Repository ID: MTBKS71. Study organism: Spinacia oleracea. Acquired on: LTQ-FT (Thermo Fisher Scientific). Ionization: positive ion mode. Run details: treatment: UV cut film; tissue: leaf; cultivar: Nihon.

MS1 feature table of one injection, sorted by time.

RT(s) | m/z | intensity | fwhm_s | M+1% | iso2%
635 | 552.844 | 1.2e4 | 5 | - | -
635 | 502.586 | 8.4e3 | 8 | - | -
635 | 1119.728 | 8.3e3 | 176 | - | -
638 | 308.081 | 9.8e3 | 10 | - | -
638 | 614.277 | 8.6e3 | 19 | - | -
641 | 615.176 | 1.3e4 | 8 | - | -
641 | 154.046 | 8.1e3 | 10 | - | -
645 | 789.790 | 1.5e4 | 31 | - | -
645 | 502.600 | 1.2e4 | 31 | - | -
645 | 1105.690 | 1.1e4 | 26 | - | -
645 | 921.416 | 1.0e4 | 30 | - | -
645 | 460.717 | 8.4e3 | 7 | - | -
645 | 425.276 | 8.3e3 | 41 | - | -
647 | 691.069 | 1.5e4 | 14 | - | -
647 | 394.906 | 8.7e3 | 19 | - | -
652 | 552.873 | 9.0e3 | 11 | - | -
654 | 614.298 | 1.2e4 | 14 | - | -
654 | 789.807 | 9.5e3 | 9 | - | -
655 | 811.920 | 2.2e4 | 221 | - | -
655 | 551.353 | 9.6e3 | 30 | - | -
655 | 614.306 | 8.4e3 | 18 | - | -
657 | 350.117 | 1.5e4 | 13 | 24 | -
659 | 330.119 | 2.3e4 | 17 | 11 | -
667 | 906.431 | 1.7e4 | 15 | - | -
671 | 230.990 | 2.2e4 | 11 | - | -
671 | 193.034 | 1.4e4 | 11 | - | -
671 | 234.061 | 1.1e4 | 7 | - | -
671 | 631.009 | 9.0e3 | 33 | - | -
672 | 210.061 | 3.0e4 | 17 | 9 | -
672 | 193.034 | 1.7e4 | 26 | - | -
672 | 542.145 | 1.6e4 | 37 | 24 | -
672 | 552.830 | 9.6e3 | 11 | - | -
674 | 402.088 | 2.8e4 | 33 | - | -
674 | 577.089 | 1.2e4 | 22 | - | -
674 | 437.973 | 1.2e4 | 37 | - | -
676 | 234.061 | 1.7e4 | 7 | - | -
676 | 438.981 | 9.6e3 | 39 | - | -
678 | 552.852 | 9.0e3 | 34 | - | -
680 | 385.062 | 3.2e4 | 28 | 13 | -
680 | 210.060 | 3.0e4 | 22 | - | -
680 | 769.116 | 2.0e4 | 24 | 26 | -
680 | 614.277 | 1.1e4 | 18 | - | -
682 | 691.051 | 1.1e4 | 37 | - | -
682 | 552.844 | 9.7e3 | 34 | - | -
683 | 230.989 | 1.4e4 | 7 | - | -
683 | 409.020 | 1.0e4 | 39 | - | -
683 | 691.089 | 1.0e4 | 9 | - | -
683 | 552.874 | 8.8e3 | 11 | - | -
685 | 423.018 | 2.9e4 | 35 | 15 | -
685 | 234.061 | 1.4e4 | 9 | - | -
685 | 786.143 | 1.1e4 | 29 | - | -
687 | 210.061 | 2.9e4 | 15 | 8 | -
687 | 193.034 | 1.5e4 | 18 | 10 | -
687 | 801.309 | 1.1e4 | 39 | - | -
687 | 789.774 | 8.5e3 | 17 | - | -
693 | 691.080 | 1.1e4 | 9 | 18 | -
693 | 789.802 | 9.0e3 | 7 | - | -
694 | 210.061 | 3.1e4 | 19 | - | -
694 | 230.990 | 2.0e4 | 7 | 9 | -
694 | 234.061 | 1.1e4 | 9 | - | -
694 | 552.858 | 1.0e4 | 26 | - | -
694 | 350.117 | 8.1e3 | 15 | - | -
696 | 614.263 | 1.5e4 | 13 | - | -
696 | 789.783 | 1.1e4 | 11 | - | -
696 | 236.184 | 8.6e3 | 13 | - | -
698 | 906.932 | 1.5e4 | 46 | - | -
698 | 198.076 | 1.2e4 | 16 | - | -
698 | 198.076 | 9.2e3 | 7 | - | -
700 | 402.103 | 1.2e4 | 7 | - | -
702 | 350.117 | 1.4e4 | 7 | - | -
704 | 198.076 | 2.6e4 | 7 | - | -
705 | 279.074 | 1.0e4 | 7 | - | -
707 | 556.138 | 2.8e4 | 9 | 18 | -
707 | 614.257 | 1.2e4 | 12 | - | -
707 | 279.571 | 9.8e3 | 5 | - | -
707 | 307.083 | 9.6e3 | 9 | - | -
709 | 374.586 | 8.7e3 | 9 | - | -
716 | 691.063 | 1.6e4 | 6 | - | -
716 | 789.783 | 1.1e4 | 9 | - | -
717 | 811.919 | 2.4e4 | 71 | - | -
717 | 502.612 | 2.1e4 | 9 | - | -
717 | 350.117 | 2.1e4 | 50 | - | -
717 | 1105.712 | 2.0e4 | 13 | - | -
717 | 394.904 | 1.2e4 | 6 | - | -
717 | 327.691 | 8.6e3 | 6 | - | -
719 | 308.085 | 2.7e4 | 6 | - | -
719 | 691.039 | 2.6e4 | 15 | - | -
719 | 306.580 | 2.2e4 | 6 | - | -
719 | 552.833 | 2.0e4 | 11 | - | -
719 | 789.757 | 1.9e4 | 35 | - | -
719 | 552.843 | 1.5e4 | 15 | - | -
719 | 502.578 | 1.5e4 | 6 | - | -
719 | 460.700 | 1.2e4 | 11 | - | -
719 | 394.888 | 1.2e4 | 35 | - | -
719 | 425.266 | 9.9e3 | 18 | - | -
719 | 394.895 | 9.8e3 | 18 | - | -
719 | 153.792 | 9.4e3 | 6 | - | -
719 | 425.271 | 9.1e3 | 16 | - | -
719 | 397.115 | 8.8e3 | 8 | - | -
720 | 614.273 | 1.9e4 | 13 | - | -
720 | 691.053 | 1.9e4 | 20 | - | -
720 | 789.771 | 1.4e4 | 15 | - | -
720 | 1105.670 | 1.3e4 | 40 | - | -
720 | 502.590 | 1.1e4 | 13 | - | -
720 | 236.184 | 1.1e4 | 50 | - | -
720 | 460.707 | 1.0e4 | 13 | - | -
722 | 1382.063 | 1.0e4 | 18 | - | -
725 | 364.066 | 1.0e4 | 9 | - | -
725 | 557.122 | 9.7e3 | 8 | - | -
725 | 307.587 | 8.9e3 | 13 | - | -
729 | 540.613 | 2.3e4 | 29 | 100 | -
729 | 614.306 | 1.0e4 | 9 | - | -
729 | 552.876 | 8.4e3 | 7 | - | -
731 | 1118.725 | 1.2e4 | 50 | - | -
737 | 535.189 | 1.1e4 | 15 | 19 | -
739 | 551.353 | 9.1e3 | 35 | 70 | -
739 | 1119.728 | 8.8e3 | 34 | - | -
740 | 385.129 | 1.9e4 | 8 | - | -
740 | 249.206 | 8.1e3 | 39 | - | -
742 | 405.175 | 1.4e4 | 6 | - | -
742 | 691.032 | 9.2e3 | 10 | - | -
744 | 286.104 | 2.9e4 | 9 | - | -
744 | 404.924 | 1.5e4 | 9 | - | -
744 | 636.086 | 1.3e4 | 9 | - | -
746 | 489.147 | 1.7e4 | 8 | - | -
748 | 614.280 | 1.9e4 | 19 | - | -
748 | 460.712 | 1.1e4 | 21 | - | -
748 | 425.274 | 1.1e4 | 11 | - | -
748 | 502.595 | 1.1e4 | 19 | - | -
748 | 812.419 | 1.0e4 | 25 | - | -
750 | 552.860 | 2.4e4 | 23 | - | -
750 | 789.794 | 2.3e4 | 20 | - | -
750 | 321.166 | 2.3e4 | 7 | - | -
750 | 173.128 | 2.0e4 | 13 | - | -
750 | 460.717 | 1.7e4 | 17 | - | -
750 | 394.902 | 1.6e4 | 26 | - | -
750 | 425.279 | 1.6e4 | 11 | - | -
750 | 380.301 | 1.6e4 | 11 | - | -
750 | 384.187 | 1.0e4 | 7 | - | -
750 | 410.202 | 8.7e3 | 7 | - | -
752 | 614.274 | 2.8e4 | 11 | - | -
752 | 173.128 | 2.5e4 | 11 | - | -
752 | 552.849 | 2.3e4 | 13 | - | -
752 | 789.773 | 2.3e4 | 11 | - | -
752 | 394.895 | 1.9e4 | 9 | - | -
752 | 502.590 | 1.9e4 | 9 | - | -
752 | 1232.793 | 1.9e4 | 11 | 63 | 36
752 | 425.269 | 1.8e4 | 15 | - | -
752 | 921.403 | 1.6e4 | 11 | - | -
752 | 132.102 | 1.6e4 | 7 | - | -
752 | 460.707 | 1.5e4 | 11 | - | -
752 | 368.568 | 1.1e4 | 13 | - | -
752 | 132.102 | 8.3e3 | 7 | - | -
754 | 502.584 | 8.9e3 | 9 | - | -
755 | 376.162 | 3.1e4 | 7 | - | -
755 | 434.214 | 2.7e4 | 9 | - | -
755 | 529.226 | 1.5e4 | 9 | - | -
759 | 182.080 | 2.0e4 | 7 | - | -
759 | 350.117 | 1.7e4 | 7 | - | -
759 | 219.134 | 8.6e3 | 7 | - | -
761 | 691.086 | 2.2e4 | 25 | - | -
761 | 614.300 | 2.1e4 | 18 | - | -
761 | 789.809 | 1.7e4 | 11 | - | -
761 | 460.726 | 1.3e4 | 16 | - | -
762 | 223.108 | 3.2e4 | 9 | - | -
762 | 696.235 | 3.2e4 | 9 | 29 | -
762 | 425.280 | 1.0e4 | 7 | - | -
762 | 447.390 | 9.0e3 | 23 | - | -
764 | 540.613 | 2.2e4 | 16 | 97 | -
764 | 552.229 | 1.6e4 | 7 | - | -
764 | 691.100 | 1.5e4 | 17 | - | -
764 | 425.293 | 1.3e4 | 19 | - | -
771 | 691.052 | 3.0e4 | 10 | - | -
771 | 173.128 | 3.0e4 | 7 | - | -
771 | 173.128 | 2.8e4 | 12 | - | -
771 | 614.280 | 2.7e4 | 20 | - | -
771 | 552.851 | 2.6e4 | 19 | - | -
771 | 394.899 | 2.2e4 | 14 | - | -
771 | 364.065 | 2.0e4 | 5 | - | -
771 | 502.596 | 2.0e4 | 16 | - | -
771 | 425.275 | 2.0e4 | 14 | - | -
771 | 460.714 | 1.9e4 | 14 | - | -
771 | 368.575 | 1.5e4 | 21 | - | -
771 | 338.254 | 9.0e3 | 9 | - | -
773 | 614.267 | 2.9e4 | 9 | - | -
773 | 789.794 | 2.9e4 | 19 | - | -
773 | 552.866 | 2.6e4 | 7 | - | -
773 | 1232.792 | 2.3e4 | 10 | 65 | -
773 | 552.842 | 2.3e4 | 9 | - | -
773 | 394.906 | 2.2e4 | 16 | - | -
773 | 1382.090 | 2.0e4 | 12 | - | -
773 | 134.052 | 1.9e4 | 7 | - | -
773 | 502.605 | 1.9e4 | 14 | - | -
773 | 269.101 | 1.8e4 | 7 | - | -
773 | 425.286 | 1.7e4 | 10 | - | -
773 | 502.585 | 1.7e4 | 14 | - | -
773 | 1105.685 | 1.6e4 | 14 | - | -
773 | 380.301 | 1.5e4 | 10 | - | -
773 | 132.102 | 1.4e4 | 7 | - | -
773 | 691.034 | 1.4e4 | 9 | - | -
773 | 460.701 | 1.3e4 | 10 | - | -
773 | 425.264 | 1.3e4 | 10 | - | -
773 | 394.888 | 1.2e4 | 17 | - | -
773 | 1097.705 | 1.1e4 | 9 | - | -
773 | 552.876 | 1.0e4 | 21 | - | -
773 | 539.603 | 9.5e3 | 25 | - | -
773 | 327.701 | 9.3e3 | 7 | - | -
773 | 789.741 | 8.5e3 | 14 | - | -
773 | 223.510 | 8.3e3 | 7 | - | -
775 | 394.909 | 2.2e4 | 14 | - | -
775 | 460.723 | 2.0e4 | 10 | - | -
775 | 368.581 | 1.7e4 | 9 | - | -
775 | 502.611 | 1.6e4 | 26 | - | -
775 | 345.545 | 1.1e4 | 10 | - | -
775 | 359.738 | 9.3e3 | 17 | - | -
775 | 325.218 | 8.6e3 | 12 | - | -
778 | 610.212 | 1.0e4 | 49 | 42 | -
778 | 469.354 | 8.8e3 | 36 | - | -
784 | 540.613 | 3.1e4 | 128 | 15 | -
784 | 612.209 | 8.4e3 | 79 | - | -
785 | 350.117 | 1.6e4 | 40 | - | -
785 | 541.281 | 1.0e4 | 20 | - | -
787 | 614.259 | 1.2e4 | 20 | - | -
787 | 552.833 | 1.1e4 | 15 | - | -
787 | 328.160 | 9.5e3 | 8 | - | -
787 | 394.885 | 8.1e3 | 13 | - | -
791 | 460.706 | 8.8e3 | 7 | - | -
793 | 789.752 | 1.1e4 | 17 | - | -
795 | 691.037 | 1.5e4 | 20 | - | -
795 | 502.571 | 9.4e3 | 7 | - | -
795 | 464.082 | 9.2e3 | 11 | - | -
795 | 308.001 | 8.6e3 | 24 | - | -
795 | 394.879 | 8.1e3 | 15 | - | -
796 | 410.160 | 1.5e4 | 9 | - | -
796 | 691.071 | 1.2e4 | 7 | - | -
796 | 298.150 | 8.2e3 | 7 | - | -
802 | 699.161 | 1.8e4 | 9 | 23 | -
802 | 416.119 | 1.3e4 | 13 | 22 | -
802 | 236.184 | 1.1e4 | 8 | - | -
802 | 645.132 | 8.6e3 | 8 | - | -
804 | 691.079 | 1.1e4 | 9 | - | -
804 | 614.294 | 9.1e3 | 11 | - | -
808 | 344.134 | 1.5e4 | 9 | - | -
808 | 236.184 | 1.0e4 | 9 | - | -
808 | 261.145 | 8.4e3 | 8 | - | -
810 | 350.117 | 1.7e4 | 11 | - | -
810 | 325.140 | 1.7e4 | 8 | - | -
810 | 552.857 | 1.3e4 | 26 | - | -
812 | 445.182 | 9.3e3 | 8 | - | -
812 | 469.354 | 9.0e3 | 137 | 35 | -
812 | 394.901 | 8.2e3 | 24 | - | -
812 | 460.716 | 8.1e3 | 24 | - | -
813 | 418.135 | 1.6e4 | 8 | - | -
813 | 394.893 | 9.8e3 | 24 | - | -
813 | 1105.664 | 8.6e3 | 26 | - | -
815 | 614.272 | 1.5e4 | 15 | - | -
815 | 552.846 | 1.3e4 | 24 | - | -
815 | 671.942 | 9.4e3 | 9 | - | -
815 | 921.400 | 9.3e3 | 23 | - | -
815 | 650.445 | 8.6e3 | 6 | - | -
817 | 691.092 | 1.4e4 | 13 | - | -
817 | 789.814 | 1.1e4 | 11 | - | -
819 | 691.068 | 1.7e4 | 21 | - | -
819 | 614.285 | 1.6e4 | 24 | - | -
819 | 236.184 | 1.3e4 | 19 | - | -
819 | 309.998 | 9.0e3 | 28 | - | -
819 | 394.171 | 8.4e3 | 13 | - | -
821 | 548.851 | 2.0e4 | 7 | - | -
821 | 731.968 | 1.8e4 | 17 | - | -
821 | 626.828 | 1.6e4 | 7 | 27 | -
821 | 549.102 | 1.4e4 | 15 | - | -
821 | 249.206 | 8.1e3 | 33 | - | -
823 | 538.128 | 2.9e4 | 9 | - | -
823 | 548.977 | 1.8e4 | 7 | - | -
823 | 691.051 | 1.6e4 | 7 | - | -
823 | 877.760 | 1.2e4 | 17 | - | -
823 | 460.708 | 9.7e3 | 28 | - | -
825 | 627.401 | 2.6e4 | 17 | - | -
825 | 385.171 | 2.5e4 | 7 | - | -
825 | 240.146 | 1.5e4 | 13 | - | -
825 | 447.792 | 1.2e4 | 17 | - | -
825 | 807.394 | 9.4e3 | 11 | 54 | -
825 | 425.278 | 8.0e3 | 24 | - | -
826 | 731.801 | 2.6e4 | 19 | - | -
826 | 734.132 | 8.3e3 | 15 | - | -
828 | 548.852 | 2.2e4 | 9 | - | -
828 | 626.829 | 2.1e4 | 11 | - | -
828 | 548.726 | 1.8e4 | 17 | 50 | -
828 | 691.079 | 1.7e4 | 20 | - | -
828 | 614.296 | 1.7e4 | 20 | - | -
828 | 552.868 | 1.4e4 | 9 | - | -
828 | 789.800 | 1.3e4 | 28 | - | -
828 | 502.608 | 1.1e4 | 9 | - | -
828 | 877.557 | 1.1e4 | 17 | - | -
828 | 448.193 | 1.0e4 | 13 | - | -
828 | 394.907 | 1.0e4 | 13 | - | -
828 | 921.431 | 9.6e3 | 18 | - | -
828 | 1382.117 | 9.4e3 | 17 | - | -
828 | 1105.708 | 9.3e3 | 24 | - | -
828 | 627.689 | 8.3e3 | 9 | - | -
830 | 548.977 | 2.8e4 | 7 | - | -
830 | 731.132 | 2.4e4 | 17 | - | -
830 | 627.545 | 1.7e4 | 9 | - | -
830 | 447.993 | 1.6e4 | 19 | - | -
830 | 460.725 | 1.1e4 | 20 | - | -
830 | 559.739 | 9.0e3 | 19 | - | -
832 | 394.908 | 1.1e4 | 9 | - | -
832 | 548.600 | 1.0e4 | 24 | - | -
832 | 559.488 | 8.2e3 | 19 | 69 | -
834 | 451.122 | 1.2e4 | 9 | - | -
836 | 691.093 | 1.3e4 | 15 | - | -
836 | 394.914 | 9.0e3 | 7 | - | -
836 | 502.616 | 8.2e3 | 15 | - | -
838 | 285.083 | 2.3e4 | 7 | - | -
838 | 478.138 | 1.6e4 | 7 | - | -
839 | 350.117 | 1.9e4 | 30 | - | -
839 | 425.286 | 9.7e3 | 6 | - | -
841 | 614.282 | 1.0e4 | 6 | - | -
843 | 168.102 | 1.0e4 | 9 | - | -
843 | 168.102 | 9.6e3 | 9 | - | -
843 | 1268.793 | 9.5e3 | 7 | 75 | -
843 | 921.418 | 8.2e3 | 7 | - | -
845 | 691.070 | 1.5e4 | 9 | - | -
845 | 614.289 | 1.4e4 | 11 | - | -
845 | 552.859 | 1.2e4 | 15 | - | -
845 | 789.790 | 1.1e4 | 15 | - | -
845 | 502.602 | 8.9e3 | 11 | - | -
845 | 425.278 | 8.4e3 | 9 | - | -
845 | 1382.097 | 8.4e3 | 9 | - | -
845 | 1105.691 | 8.3e3 | 9 | - | -
845 | 394.902 | 8.1e3 | 15 | - | -
845 | 460.716 | 8.1e3 | 15 | - | -
849 | 691.058 | 1.1e4 | 15 | - | -
849 | 614.273 | 1.0e4 | 11 | - | -
849 | 552.848 | 8.2e3 | 21 | - | -
851 | 648.175 | 3.0e4 | 8 | - | -
851 | 350.117 | 1.7e4 | 9 | - | -
853 | 236.184 | 1.2e4 | 24 | - | -
854 | 502.609 | 9.0e3 | 28 | - | -
856 | 541.282 | 9.8e3 | 76 | - | -
858 | 691.091 | 1.4e4 | 22 | - | -
858 | 789.815 | 1.1e4 | 28 | - | -
858 | 921.446 | 8.8e3 | 24 | - | -
858 | 286.140 | 8.8e3 | 13 | - | -
858 | 812.421 | 8.4e3 | 32 | - | -
860 | 614.306 | 1.4e4 | 17 | - | -
862 | 497.116 | 1.0e4 | 13 | - | -
864 | 691.047 | 1.1e4 | 13 | - | -
864 | 614.268 | 1.0e4 | 15 | - | -
864 | 247.129 | 9.4e3 | 7 | - | -
864 | 552.844 | 9.0e3 | 15 | - | -
866 | 478.138 | 8.8e3 | 7 | - | -
867 | 552.862 | 8.7e3 | 13 | - | -
871 | 374.109 | 2.1e4 | 8 | - | -
875 | 350.117 | 1.9e4 | 92 | - | -
875 | 551.353 | 1.0e4 | 148 | 73 | -
875 | 789.784 | 8.6e3 | 11 | - | -
877 | 1382.094 | 8.1e3 | 22 | - | -
881 | 502.601 | 8.9e3 | 17 | - | -
881 | 1105.692 | 8.8e3 | 21 | - | -
881 | 1123.680 | 8.8e3 | 80 | - | -
885 | 664.173 | 1.3e4 | 8 | - | -
885 | 394.201 | 9.0e3 | 6 | - | -
886 | 423.127 | 1.3e4 | 7 | - | -
886 | 253.128 | 8.6e3 | 6 | - | -
888 | 385.171 | 2.6e4 | 7 | - | -
888 | 198.112 | 1.9e4 | 7 | - | -
888 | 691.061 | 1.6e4 | 17 | - | -
888 | 614.279 | 1.5e4 | 17 | - | -
888 | 789.780 | 1.3e4 | 13 | - | -
888 | 502.595 | 9.6e3 | 24 | - | -
888 | 921.405 | 8.7e3 | 20 | - | -
890 | 198.113 | 2.3e4 | 7 | - | -
890 | 614.305 | 1.4e4 | 13 | - | -
890 | 394.915 | 9.0e3 | 7 | - | -
892 | 250.094 | 9.4e3 | 7 | - | -
894 | 552.852 | 1.4e4 | 13 | - | -
896 | 418.171 | 1.9e4 | 7 | - | -
896 | 541.282 | 9.4e3 | 37 | - | -
896 | 394.898 | 9.2e3 | 18 | - | -
899 | 691.079 | 1.3e4 | 13 | - | -
901 | 552.879 | 1.1e4 | 11 | - | -
901 | 394.917 | 8.5e3 | 11 | - | -
903 | 614.305 | 1.4e4 | 32 | - | -
905 | 207.112 | 1.8e4 | 9 | - | -
905 | 614.284 | 1.3e4 | 10 | - | -
907 | 690.032 | 2.7e4 | 10 | - | -
907 | 373.171 | 2.4e4 | 7 | - | -
907 | 552.870 | 1.5e4 | 16 | - | -
907 | 502.610 | 1.1e4 | 25 | - | -
907 | 422.159 | 1.1e4 | 12 | - | -
907 | 394.910 | 1.0e4 | 21 | - | -
907 | 460.726 | 9.0e3 | 25 | - | -
908 | 691.068 | 1.8e4 | 19 | - | -
908 | 614.285 | 1.6e4 | 18 | - | -
908 | 1266.776 | 1.4e4 | 8 | 79 | -
908 | 691.053 | 1.3e4 | 12 | - | -
908 | 414.285 | 8.2e3 | 10 | - | -
910 | 614.294 | 2.5e4 | 12 | - | -
910 | 691.077 | 2.5e4 | 10 | - | -
